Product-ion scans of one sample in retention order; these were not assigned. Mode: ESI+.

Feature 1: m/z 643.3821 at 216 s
70.014[139],86.050[133],120.041[161],127.048[225],155.049[611],183.120[867],211.119[689],229.132[140],284.122[189],302.134[192],342.227[999],343.231[218],399.195[180],643.384[142]

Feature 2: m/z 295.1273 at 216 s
70.015[56],84.033[55],91.008[44],98.931[43],103.012[46],110.029[106],112.993[79],120.041[999],121.044[92],130.027[123],131.036[46],205.074[45],222.103[135],223.110[57]

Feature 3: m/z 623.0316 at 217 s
183.120[110],211.118[87],229.132[272],282.164[94],393.961[159],413.967[98],415.963[108],455.982[123],475.987[189],477.984[303],540.003[783],541.006[93],558.016[277],623.033[999]

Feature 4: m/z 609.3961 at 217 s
70.014[99],86.050[187],110.030[104],120.042[171],129.065[126],143.083[67],171.082[77],183.120[347],211.119[185],229.132[999],230.134[113],268.147[261],439.282[70],511.284[66]

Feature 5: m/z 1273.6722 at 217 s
217.110[107],229.129[73],233.105[53],337.211[62],365.206[160],376.176[218],399.196[65],604.314[65],608.372[211],609.374[108],769.357[87],852.503[90],853.508[59],1273.678[999]

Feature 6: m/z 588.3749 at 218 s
86.049[233],120.042[291],183.120[545],211.119[708],217.109[652],231.148[202],245.108[999],246.109[149],263.120[340],324.214[208],358.200[521],441.302[180],471.290[174],588.375[271]

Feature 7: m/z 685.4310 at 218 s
183.121[703],211.119[999],212.122[120],217.109[369],231.148[289],245.107[671],246.110[123],324.215[431],342.169[276],441.301[710],442.304[197],455.259[284],568.349[136],685.431[373]

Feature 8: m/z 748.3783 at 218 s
70.014[111],86.050[127],155.049[106],183.120[180],211.119[212],212.122[107],233.106[999],234.110[153],261.104[448],372.184[111],376.176[324],443.306[123],469.239[154],745.463[116]

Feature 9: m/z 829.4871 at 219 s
183.120[421],211.119[512],217.109[263],231.148[179],242.092[328],324.213[328],361.175[402],389.174[176],441.302[999],442.304[278],486.230[232],599.318[380],712.405[285],829.489[519]

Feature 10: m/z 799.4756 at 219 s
183.121[357],211.119[605],212.078[416],217.109[272],229.132[215],324.215[295],331.163[402],360.179[228],441.300[999],442.302[250],456.219[236],569.308[262],682.394[303],799.474[430]

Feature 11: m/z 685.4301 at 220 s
183.121[783],211.119[999],212.123[119],217.109[369],231.148[305],245.108[723],324.214[451],342.169[299],360.181[126],441.300[724],442.304[195],455.260[280],568.349[159],685.432[365]

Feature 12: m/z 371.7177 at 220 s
86.049[500],118.047[211],120.041[167],127.049[515],155.049[999],183.121[595],195.121[145],211.119[222],217.109[267],223.121[159],274.137[185],284.122[644],285.124[144],302.133[252]

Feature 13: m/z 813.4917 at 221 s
183.120[403],211.119[656],217.109[276],226.096[376],231.148[221],324.214[418],345.180[453],373.177[188],441.300[999],442.304[280],470.236[243],583.323[466],696.411[320],813.491[671]

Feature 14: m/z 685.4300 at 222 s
183.121[823],211.119[999],217.110[438],229.133[292],231.147[272],245.108[633],324.214[466],342.169[329],360.181[167],441.300[689],442.303[153],455.260[273],473.271[153],685.432[380]

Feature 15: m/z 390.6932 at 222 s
84.034[216],86.049[290],110.030[250],120.042[394],129.065[313],148.989[318],262.103[238],271.113[259],280.118[226],318.151[488],341.156[999],341.659[294],367.689[219],390.693[714]

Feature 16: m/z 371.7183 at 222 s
86.050[566],118.047[226],120.042[271],127.049[405],155.048[999],183.120[679],195.123[237],211.118[272],217.110[260],223.121[231],245.107[187],274.137[174],284.121[770],302.134[213]

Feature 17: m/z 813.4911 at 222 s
70.014[207],183.120[500],211.119[699],217.110[431],226.095[318],229.131[301],324.215[313],345.181[374],441.301[999],442.304[273],583.323[470],584.326[204],696.411[301],813.490[635]

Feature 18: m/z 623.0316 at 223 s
120.041[45],331.939[71],351.948[66],393.961[134],413.968[80],415.964[85],455.980[140],457.978[47],475.989[167],477.984[280],540.003[738],541.006[81],558.014[253],623.031[999]

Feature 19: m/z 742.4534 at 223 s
155.049[576],183.121[717],211.119[999],231.148[317],284.123[262],302.134[315],324.214[455],399.194[353],441.301[997],442.304[232],484.287[261],512.284[330],625.372[295],742.454[470]

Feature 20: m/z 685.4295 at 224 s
86.050[280],120.041[352],183.120[873],211.120[999],217.110[584],229.131[397],231.148[355],245.107[727],324.214[483],342.168[359],441.301[596],455.258[283],473.272[396],685.433[458]

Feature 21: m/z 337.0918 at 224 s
70.014[151],84.032[289],86.050[170],101.908[308],110.030[430],119.921[217],120.041[289],129.065[301],134.960[132],155.949[167],179.933[136],197.948[884],215.960[999],337.091[228]

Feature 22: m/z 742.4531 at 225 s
155.049[554],183.120[628],211.119[999],231.148[338],284.122[214],302.134[262],324.214[390],399.193[302],441.301[821],442.305[237],484.288[265],512.284[281],625.370[247],742.452[431]

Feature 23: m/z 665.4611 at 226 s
70.013[62],183.120[290],184.126[44],199.154[108],211.119[283],227.153[177],229.132[999],230.135[121],324.215[216],326.193[44],342.225[111],437.308[85],439.286[191],665.466[54]

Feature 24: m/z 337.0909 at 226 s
70.014[210],84.034[153],101.907[196],110.030[331],120.041[250],129.063[224],130.026[96],137.934[168],155.950[115],179.936[150],197.948[486],215.960[999],292.967[202],337.089[123]

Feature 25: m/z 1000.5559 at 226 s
136.041[87],183.120[114],229.132[356],245.108[120],337.214[88],360.178[95],365.208[252],366.210[90],439.286[97],593.361[269],594.364[108],744.410[101],772.401[115],1000.561[999]

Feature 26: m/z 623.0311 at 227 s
289.928[58],331.938[83],351.948[71],393.962[163],413.967[101],415.965[110],455.983[141],475.988[174],477.984[294],540.003[816],541.007[109],558.014[276],559.016[42],623.032[999]

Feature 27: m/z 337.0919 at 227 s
84.033[140],101.907[292],110.031[334],119.921[164],120.041[351],129.065[258],137.934[130],146.064[139],155.948[118],179.936[209],197.947[815],215.960[999],292.968[175],337.090[196]

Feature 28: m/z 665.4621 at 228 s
70.014[61],183.120[189],211.119[110],229.132[999],230.136[117],322.162[220],324.214[52],342.226[66],439.284[72]

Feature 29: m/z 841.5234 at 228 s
120.040[296],183.119[545],211.118[898],217.109[297],229.132[412],231.147[277],324.214[662],373.213[566],441.300[999],442.305[293],611.355[342],685.432[369],724.438[373],841.523[931]

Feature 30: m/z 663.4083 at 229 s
70.014[95],183.120[204],211.120[54],229.131[999],230.135[122],239.117[42],322.162[286],323.166[45],407.257[46],439.285[47]

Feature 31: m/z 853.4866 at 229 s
183.121[999],211.119[310],266.094[413],324.214[261],385.177[695],413.174[932],414.176[202],441.299[572],510.231[466],595.323[470],596.324[244],623.320[605],624.323[211],736.405[163]

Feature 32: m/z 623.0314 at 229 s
289.926[44],331.940[93],351.948[53],393.962[122],413.968[111],415.963[95],455.982[122],457.979[55],475.988[156],477.985[290],540.003[723],541.006[102],558.013[249],623.033[999]

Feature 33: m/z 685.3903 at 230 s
70.013[21],86.050[22],120.041[26],129.063[36],136.041[18],183.121[35],201.096[15],229.131[55],263.120[17],461.266[26],475.247[21],572.305[160],573.310[44],685.391[999]

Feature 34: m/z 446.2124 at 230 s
70.015[197],84.033[288],86.049[301],110.030[354],120.041[337],129.064[343],317.124[999],373.669[403],374.174[191],379.110[206],391.684[220],396.676[543],397.175[400],446.209[456]

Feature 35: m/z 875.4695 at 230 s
86.049[34],110.029[26],183.120[82],211.117[84],229.132[119],230.134[35],324.214[35],326.195[32],360.180[29],441.298[98],776.409[43],777.392[28],873.496[45],875.468[999]

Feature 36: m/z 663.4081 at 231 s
70.014[103],86.049[50],129.066[53],183.120[215],197.103[41],211.118[73],229.132[999],230.134[170],239.119[53],322.162[295],323.164[72],407.258[45],435.253[48],439.282[44]

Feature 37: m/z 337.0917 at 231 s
70.014[127],98.932[129],101.907[250],110.030[335],112.045[93],119.922[161],120.041[152],129.065[225],155.950[103],179.935[126],197.948[488],215.962[999],292.970[223],337.094[187]

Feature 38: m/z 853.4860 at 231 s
183.120[999],211.120[448],217.109[245],229.133[238],231.147[264],266.092[240],324.215[344],385.177[465],413.174[801],441.301[939],510.233[403],595.324[405],623.316[428],625.365[240]

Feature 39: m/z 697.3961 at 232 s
70.014[282],86.050[265],183.121[888],201.112[327],211.119[758],229.128[518],257.109[999],326.196[339],354.168[314],372.183[215],439.268[201],467.261[273],469.239[429],470.240[174]

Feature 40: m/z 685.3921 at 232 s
86.049[69],110.029[79],120.041[122],129.064[111],136.040[63],155.049[74],183.121[74],211.118[112],212.081[73],229.134[66],230.138[50],572.305[108],573.304[50],685.393[999]

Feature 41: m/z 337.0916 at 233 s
84.034[109],101.906[304],110.030[215],116.946[75],119.921[100],120.042[106],129.065[164],155.950[120],179.935[166],197.947[407],215.960[999],225.066[83],292.972[155],337.089[138]

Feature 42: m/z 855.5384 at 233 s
183.121[526],211.119[465],217.110[282],229.134[245],231.148[188],268.145[240],324.215[479],387.229[340],441.299[878],442.303[275],597.382[177],625.370[380],738.458[220],855.540[999]

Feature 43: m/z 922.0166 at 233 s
136.040[38],183.121[106],211.119[57],229.131[181],230.137[42],372.146[65],421.276[48],439.283[99],440.286[51],485.198[37],485.232[54],918.600[53],919.492[45],922.016[999]

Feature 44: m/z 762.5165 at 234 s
70.014[80],86.050[79],183.121[407],211.119[222],213.137[80],229.132[999],230.135[104],324.180[91],324.215[96],421.238[244],439.285[249],506.331[87],534.326[106],762.514[123]

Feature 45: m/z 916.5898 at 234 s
129.067[158],155.049[210],183.122[353],211.119[409],229.133[999],230.135[185],308.179[154],421.270[149],439.286[546],440.280[157],478.294[196],649.427[541],650.430[163],916.591[738]

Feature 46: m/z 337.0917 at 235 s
83.998[83],101.907[293],110.030[328],119.922[149],120.043[175],129.064[161],137.936[165],155.948[164],179.935[256],197.948[561],215.961[999],217.960[81],292.968[105],337.093[112]

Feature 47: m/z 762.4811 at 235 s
70.013[76],86.050[67],183.120[411],211.119[213],213.135[80],229.132[999],230.135[147],324.178[76],324.212[128],393.240[110],421.237[266],439.285[244],506.331[78],534.329[101]

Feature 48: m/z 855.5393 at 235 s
183.121[584],211.119[598],217.108[368],229.133[350],231.151[250],268.146[313],302.136[175],324.213[456],325.219[216],441.299[855],512.282[254],597.377[265],625.369[429],855.536[999]

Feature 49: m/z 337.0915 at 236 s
70.014[87],98.933[98],101.907[244],110.030[163],119.920[144],120.042[263],129.064[92],134.958[107],137.935[111],179.934[255],197.947[614],215.960[999],292.969[144],337.091[180]

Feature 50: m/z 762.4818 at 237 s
70.014[113],120.041[105],155.050[113],183.122[214],211.117[145],229.132[999],230.135[200],244.105[97],324.169[108],324.214[187],421.237[209],422.241[96],439.286[231],534.366[96]

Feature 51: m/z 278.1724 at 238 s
91.008[419],105.027[590],117.030[657],129.032[279],155.052[401],178.048[263],179.056[390],191.058[999],192.064[292],204.066[312],205.075[479],218.084[654],233.110[859],278.172[425]

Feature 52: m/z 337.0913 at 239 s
84.033[115],101.907[337],110.029[226],112.046[95],119.921[150],120.040[138],137.935[106],155.948[110],179.934[206],194.972[100],197.948[628],215.960[999],292.969[254],337.091[191]

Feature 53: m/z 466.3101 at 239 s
84.033[270],110.029[263],120.040[216],129.065[291],158.051[228],209.107[221],211.121[195],213.139[249],227.120[226],319.226[401],337.238[700],338.243[249],412.276[999],413.280[311]

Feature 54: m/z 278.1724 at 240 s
91.008[520],105.027[579],117.030[669],155.052[409],178.048[304],179.055[376],191.058[999],192.064[283],203.059[325],204.067[352],205.075[572],218.085[745],233.110[877],278.172[391]

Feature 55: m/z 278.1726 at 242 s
91.009[539],105.027[641],117.030[766],155.052[419],178.048[270],179.056[390],191.058[999],192.063[270],203.059[335],204.067[389],205.075[496],218.085[673],233.110[877],278.173[385]

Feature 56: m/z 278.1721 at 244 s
91.008[426],105.027[698],117.030[749],155.052[392],178.049[231],179.055[410],191.058[999],192.064[292],203.060[256],204.067[312],205.075[524],218.085[717],233.110[744],278.173[318]

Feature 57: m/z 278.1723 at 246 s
91.008[442],105.027[650],117.030[700],155.053[354],178.048[360],179.055[442],191.058[999],192.063[301],203.060[297],204.066[356],205.075[578],218.085[641],233.110[861],278.172[317]

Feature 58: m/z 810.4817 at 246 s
70.014[87],183.120[313],184.124[50],211.119[121],229.132[999],230.135[140],372.184[101],439.283[193],440.286[46],441.245[50],469.240[355],470.242[82],554.331[74],582.329[123]

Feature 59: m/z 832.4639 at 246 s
70.014[15],72.030[12],86.048[14],154.953[12],157.071[12],171.047[15],183.122[29],229.133[32],326.146[13],372.181[14],576.312[12],719.386[80],720.391[33],832.464[999]

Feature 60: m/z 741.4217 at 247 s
129.064[60],143.053[50],183.120[66],231.145[57],255.092[453],256.093[55],283.089[999],284.091[182],380.149[915],381.153[288],465.246[102],493.240[333],494.240[106],606.335[66]

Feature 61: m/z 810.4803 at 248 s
70.013[153],86.049[76],183.120[485],184.125[51],211.118[130],229.131[999],230.135[128],372.182[152],439.283[177],441.239[72],469.240[283],470.240[126],554.323[68],582.331[109]

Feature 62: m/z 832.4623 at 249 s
129.066[29],136.036[35],137.044[36],173.067[39],337.085[34],372.148[35],373.064[33],573.296[29],584.266[30],719.386[86],747.013[33],832.464[999]

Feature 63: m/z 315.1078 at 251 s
84.032[116],98.931[243],104.991[295],110.029[166],116.945[156],120.041[89],129.064[149],134.959[237],149.026[999],150.030[97],152.974[125],176.958[99],194.972[444],212.986[247]

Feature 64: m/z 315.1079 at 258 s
70.015[86],86.049[129],98.932[440],104.990[251],110.030[252],116.946[337],120.041[93],134.959[246],149.026[999],150.029[109],152.974[142],176.959[202],194.972[709],212.986[335]

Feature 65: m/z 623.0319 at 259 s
289.925[45],331.940[67],351.949[52],393.960[133],413.968[91],415.966[93],455.981[131],457.975[53],475.989[166],477.984[332],540.003[859],541.008[82],558.013[267],623.033[999]

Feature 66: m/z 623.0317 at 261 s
289.926[57],331.941[93],353.942[52],393.960[174],413.969[120],415.963[98],455.981[158],457.978[58],475.987[165],477.984[326],540.002[896],541.004[99],558.014[291],623.032[999]

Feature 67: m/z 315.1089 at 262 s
98.931[451],104.991[308],110.029[160],116.946[420],129.066[67],134.960[263],149.026[757],150.030[95],152.974[281],176.959[389],194.972[999],196.987[67],197.946[76],212.985[587]

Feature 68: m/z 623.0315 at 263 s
289.926[54],331.939[110],351.948[83],393.961[199],413.967[110],415.965[125],455.981[162],475.987[198],477.983[352],478.983[51],540.004[856],541.005[98],558.014[317],623.031[999]

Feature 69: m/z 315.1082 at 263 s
98.931[335],104.991[294],105.994[73],110.030[120],116.946[303],134.961[215],149.026[999],150.029[63],152.972[77],176.958[142],194.975[639],195.976[64],212.985[405],215.958[76]

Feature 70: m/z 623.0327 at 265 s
331.940[61],351.947[65],393.962[143],413.967[82],415.965[97],455.981[98],457.978[37],475.988[167],477.984[278],540.003[738],541.006[92],558.015[235],623.032[999]

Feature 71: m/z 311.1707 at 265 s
111.003[117],152.911[52],153.022[227],163.078[41],170.924[78],172.924[51],181.092[47],188.939[114],190.935[85],191.079[149],209.092[999],210.096[130],237.091[136]

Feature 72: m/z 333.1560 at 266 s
98.931[262],104.991[388],110.030[186],116.946[203],134.960[176],149.026[999],152.974[165],194.972[444],197.948[314],212.988[290],215.960[430],292.969[182],331.195[167],333.156[283]

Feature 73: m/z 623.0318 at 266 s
289.928[44],291.922[40],331.940[65],351.948[69],393.961[160],413.969[77],415.964[91],455.981[125],475.988[187],477.985[319],540.004[754],541.004[98],558.014[279],623.033[999]

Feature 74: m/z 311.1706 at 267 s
110.031[144],152.913[98],153.020[272],170.925[203],185.042[298],186.044[87],188.939[179],190.935[133],191.079[150],209.092[999],210.092[166],213.040[167],237.089[168],266.110[283]

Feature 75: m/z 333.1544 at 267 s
104.990[303],110.029[157],116.946[169],134.961[286],149.025[999],150.029[194],176.959[213],194.973[327],197.948[320],212.986[273],215.963[664],292.968[259],331.194[167],333.152[170]

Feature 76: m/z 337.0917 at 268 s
84.031[99],101.907[204],119.921[170],123.006[94],129.067[131],136.039[136],137.935[197],155.948[187],179.936[220],197.949[791],215.960[999],274.958[166],292.965[183],337.095[340]

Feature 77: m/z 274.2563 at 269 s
70.016[77],84.032[61],98.932[206],106.046[49],110.030[63],116.947[187],134.962[102],136.041[49],150.941[52],181.111[48],185.933[47],194.973[109],256.244[168],274.256[999]

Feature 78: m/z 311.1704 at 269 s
110.031[102],152.912[128],153.019[80],154.908[92],167.027[118],170.926[303],172.924[114],172.965[93],185.039[147],188.938[307],190.936[248],191.079[199],209.092[999],237.091[155]

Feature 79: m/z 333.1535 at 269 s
98.933[455],101.908[267],104.991[362],116.946[168],134.961[215],149.025[999],176.960[235],179.939[175],194.972[398],197.947[369],212.985[297],215.961[660],292.968[169],333.153[215]

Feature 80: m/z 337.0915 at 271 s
70.014[100],98.932[111],101.908[284],110.029[239],119.920[129],120.041[120],137.934[239],152.973[115],155.948[165],179.935[219],197.947[501],215.961[999],274.960[102],292.970[102]

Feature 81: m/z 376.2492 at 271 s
125.032[26],208.118[30],209.103[170],218.105[65],219.094[17],274.174[15],275.157[82],292.185[276],293.172[144],294.173[25],302.171[265],303.175[54],358.238[24],376.249[999]

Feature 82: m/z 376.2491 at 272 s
125.033[27],208.119[56],209.104[202],210.105[22],218.104[66],275.157[106],276.163[25],292.185[352],293.172[157],294.174[33],302.170[321],303.174[68],358.235[35],376.249[999]

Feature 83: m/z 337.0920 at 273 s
101.906[224],110.030[127],116.945[130],119.922[221],120.041[136],136.039[103],137.935[182],155.948[139],179.935[123],197.949[579],215.961[999],274.957[128],292.969[106],337.094[448]

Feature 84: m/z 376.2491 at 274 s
125.032[28],208.118[62],209.103[180],218.105[48],274.176[28],275.157[106],276.163[26],292.186[368],293.170[146],294.177[39],302.171[338],303.174[77],358.239[31],376.249[999]

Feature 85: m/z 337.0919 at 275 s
84.032[178],101.906[253],110.030[177],119.921[87],134.960[155],137.935[125],155.947[237],169.073[112],179.935[299],197.947[512],200.933[98],215.960[999],292.969[196],337.093[421]

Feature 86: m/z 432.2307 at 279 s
86.051[72],99.001[63],104.951[104],107.044[260],108.048[71],110.028[78],111.003[88],119.047[999],120.045[149],129.064[93],133.027[103],135.044[720],165.022[62],197.077[59]

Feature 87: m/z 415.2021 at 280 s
70.014[53],84.035[70],107.042[58],110.030[77],119.046[999],120.048[156],129.064[117],135.044[280],215.111[43],274.960[45],292.971[67]

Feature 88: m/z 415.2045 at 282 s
84.033[51],111.033[61],119.046[999],120.043[123],129.067[73],130.027[58],133.027[55],135.043[209],139.046[50],170.925[99],178.034[55],284.104[54],292.960[53],294.937[56]

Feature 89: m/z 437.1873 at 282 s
84.033[51],107.924[56],110.029[116],120.042[66],129.063[60],141.067[47],169.066[51],265.127[53],309.114[45],317.169[45],437.186[999]

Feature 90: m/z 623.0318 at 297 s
289.926[61],331.938[64],351.947[48],393.958[169],395.958[58],413.968[97],415.964[121],455.980[145],475.986[209],477.983[313],540.003[897],541.006[108],558.015[296],623.032[999]

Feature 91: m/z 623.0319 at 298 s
289.926[45],331.941[66],351.949[41],393.960[149],413.969[119],415.963[78],455.982[129],457.979[41],475.988[155],477.984[250],540.003[717],541.004[95],558.016[229],623.032[999]

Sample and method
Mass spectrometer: impact HD
This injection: setting: growth temperature 28 C; medium: DSMZ medium 1; extract: methanol; run type: medium control
Dataset: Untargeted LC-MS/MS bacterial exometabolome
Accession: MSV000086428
